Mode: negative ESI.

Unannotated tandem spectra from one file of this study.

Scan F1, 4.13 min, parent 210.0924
210.0925, 100

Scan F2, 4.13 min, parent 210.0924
210.0926, 100; 195.0691, 39

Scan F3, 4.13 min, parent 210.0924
210.0928, 100; 195.0692, 31

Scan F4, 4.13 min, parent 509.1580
509.1577, 100

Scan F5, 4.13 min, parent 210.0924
210.0926, 100; 195.0691, 36

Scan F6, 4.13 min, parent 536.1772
61.9880, 100; 536.1788, 6

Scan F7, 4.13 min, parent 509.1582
509.1590, 100; 509.2762, 64

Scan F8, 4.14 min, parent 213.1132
213.1132, 100

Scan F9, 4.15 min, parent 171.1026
171.1026, 100

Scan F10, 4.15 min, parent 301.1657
183.1392, 100; 301.1660, 21

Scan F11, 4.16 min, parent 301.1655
301.1656, 100; 171.1026, 6

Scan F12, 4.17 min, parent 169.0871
125.0973, 100; 71.0500, 19

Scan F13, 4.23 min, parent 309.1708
309.1714, 100; 265.1808, 58

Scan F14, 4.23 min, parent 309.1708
309.1713, 100; 265.1807, 64

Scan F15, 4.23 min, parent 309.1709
309.1712, 100; 265.1811, 93

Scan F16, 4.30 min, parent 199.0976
155.1078, 100

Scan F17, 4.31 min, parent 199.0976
155.1078, 100

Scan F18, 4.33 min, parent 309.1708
309.1712, 100

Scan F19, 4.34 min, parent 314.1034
227.1289, 100; 183.1390, 15; 228.1321, 14; 314.1034, 6; 249.1108, 5

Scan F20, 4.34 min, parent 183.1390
183.1391, 100; 139.1129, 15

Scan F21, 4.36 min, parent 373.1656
373.1644, 100; 329.1760, 45

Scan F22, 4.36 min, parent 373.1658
373.1646, 100; 329.1761, 61

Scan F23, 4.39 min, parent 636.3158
636.3160, 100

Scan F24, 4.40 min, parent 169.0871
169.0871, 100; 125.0972, 21

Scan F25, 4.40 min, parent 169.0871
125.0974, 100; 71.0500, 32

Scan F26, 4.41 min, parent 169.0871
125.0973, 100; 71.0500, 21

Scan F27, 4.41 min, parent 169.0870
125.0973, 100; 71.0501, 22; 169.0873, 14

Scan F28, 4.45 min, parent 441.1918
441.1918, 100

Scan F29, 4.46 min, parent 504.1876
61.9880, 100; 504.1909, 9

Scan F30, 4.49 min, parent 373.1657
373.1648, 100; 329.1758, 55

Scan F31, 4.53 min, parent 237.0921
237.0921, 100

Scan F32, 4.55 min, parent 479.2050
479.2049, 100

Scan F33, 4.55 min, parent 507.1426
507.1424, 100

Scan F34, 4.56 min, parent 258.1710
258.1711, 100

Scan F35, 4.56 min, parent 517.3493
517.3493, 100

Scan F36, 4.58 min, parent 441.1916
441.1915, 100

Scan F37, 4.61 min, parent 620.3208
620.3209, 100

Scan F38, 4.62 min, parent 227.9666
78.9188, 100; 227.9669, 37

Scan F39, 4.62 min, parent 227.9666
227.9666, 100

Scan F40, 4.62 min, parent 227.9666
78.9188, 100; 227.9665, 37

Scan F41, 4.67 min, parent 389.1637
389.1636, 100

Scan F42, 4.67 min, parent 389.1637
389.1617, 100; 291.1969, 25; 96.9601, 11

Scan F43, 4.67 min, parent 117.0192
99.9259, 100

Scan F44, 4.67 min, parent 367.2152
367.2157, 100

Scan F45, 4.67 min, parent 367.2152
367.2163, 100; 94.9809, 7

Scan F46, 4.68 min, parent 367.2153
367.2162, 100; 94.9809, 7

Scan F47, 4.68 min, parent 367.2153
94.9810, 100

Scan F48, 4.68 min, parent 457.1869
413.1978, 100; 457.1901, 31

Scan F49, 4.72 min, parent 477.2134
431.2081, 100; 477.2154, 31

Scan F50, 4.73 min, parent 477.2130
431.2077, 100; 477.2136, 28

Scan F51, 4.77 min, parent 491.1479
491.1472, 100; 209.7719, 23

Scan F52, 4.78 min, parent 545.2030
89.0244, 100; 545.2062, 9

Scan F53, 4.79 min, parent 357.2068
357.2069, 100

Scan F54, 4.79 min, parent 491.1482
491.1484, 100; 208.9464, 3

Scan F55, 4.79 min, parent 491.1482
491.1496, 100; 87.0087, 4

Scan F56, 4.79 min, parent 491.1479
491.1489, 100; 87.0087, 3

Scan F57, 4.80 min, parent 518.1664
61.9881, 100; 518.1705, 3

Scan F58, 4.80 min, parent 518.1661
61.9881, 100; 518.1692, 4

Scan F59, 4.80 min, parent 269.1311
62.9638, 100; 269.1314, 51

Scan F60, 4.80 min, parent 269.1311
62.9638, 100; 269.1315, 50

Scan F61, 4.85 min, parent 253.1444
253.1444, 100

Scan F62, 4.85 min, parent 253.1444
209.1548, 100; 253.1450, 10

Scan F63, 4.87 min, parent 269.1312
269.1311, 100; 62.9638, 57

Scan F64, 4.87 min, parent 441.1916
397.2023, 100; 441.1925, 65

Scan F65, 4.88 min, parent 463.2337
463.2340, 100

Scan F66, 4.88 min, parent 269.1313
269.1314, 100; 62.9639, 54

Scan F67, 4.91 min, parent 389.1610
389.1595, 100; 301.1813, 28

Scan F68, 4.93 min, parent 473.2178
473.2178, 100; 300.0876, 33; 301.0910, 7

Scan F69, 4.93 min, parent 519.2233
473.2207, 100

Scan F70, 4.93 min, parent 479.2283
433.2230, 100

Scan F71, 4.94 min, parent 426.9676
426.9677, 100

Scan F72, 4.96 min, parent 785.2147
785.2148, 100

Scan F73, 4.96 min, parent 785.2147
426.9678, 100; 80.9650, 14; 406.9617, 12; 79.9572, 4

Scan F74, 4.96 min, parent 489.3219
357.2394, 100; 426.9675, 92; 358.2427, 19; 415.2336, 11; 427.9706, 8; 225.1131, 7; 428.9622, 4; 112.9855, 3; 393.2160, 3; 272.1866, 3; 397.2018, 3; 187.1338, 3; 359.2451, 3; 416.2372, 2

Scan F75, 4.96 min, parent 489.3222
489.3252, 100; 377.2337, 53

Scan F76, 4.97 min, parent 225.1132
225.1130, 100

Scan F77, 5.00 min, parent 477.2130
477.2182, 100; 431.2076, 30

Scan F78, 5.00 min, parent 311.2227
309.1707, 100; 311.2227, 34

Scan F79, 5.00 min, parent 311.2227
311.2227, 100; 293.2121, 22; 183.1022, 11

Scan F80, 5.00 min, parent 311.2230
311.2232, 100; 293.2121, 17; 183.1029, 10

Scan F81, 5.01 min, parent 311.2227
311.2229, 100

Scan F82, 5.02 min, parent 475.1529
475.1528, 100

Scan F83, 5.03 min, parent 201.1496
73.0294, 100; 201.1497, 20

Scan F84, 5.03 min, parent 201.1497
73.0293, 100; 201.1500, 32

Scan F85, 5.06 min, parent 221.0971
221.0972, 100

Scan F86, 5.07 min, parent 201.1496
201.1496, 100

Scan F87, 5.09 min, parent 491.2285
491.2290, 100; 413.1966, 14

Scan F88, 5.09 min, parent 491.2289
491.2289, 100; 413.1977, 8

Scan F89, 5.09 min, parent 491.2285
491.2280, 100; 413.1967, 8

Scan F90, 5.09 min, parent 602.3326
491.2285, 100; 602.3327, 68; 492.2319, 30

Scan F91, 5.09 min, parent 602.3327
566.3567, 100; 341.2194, 70
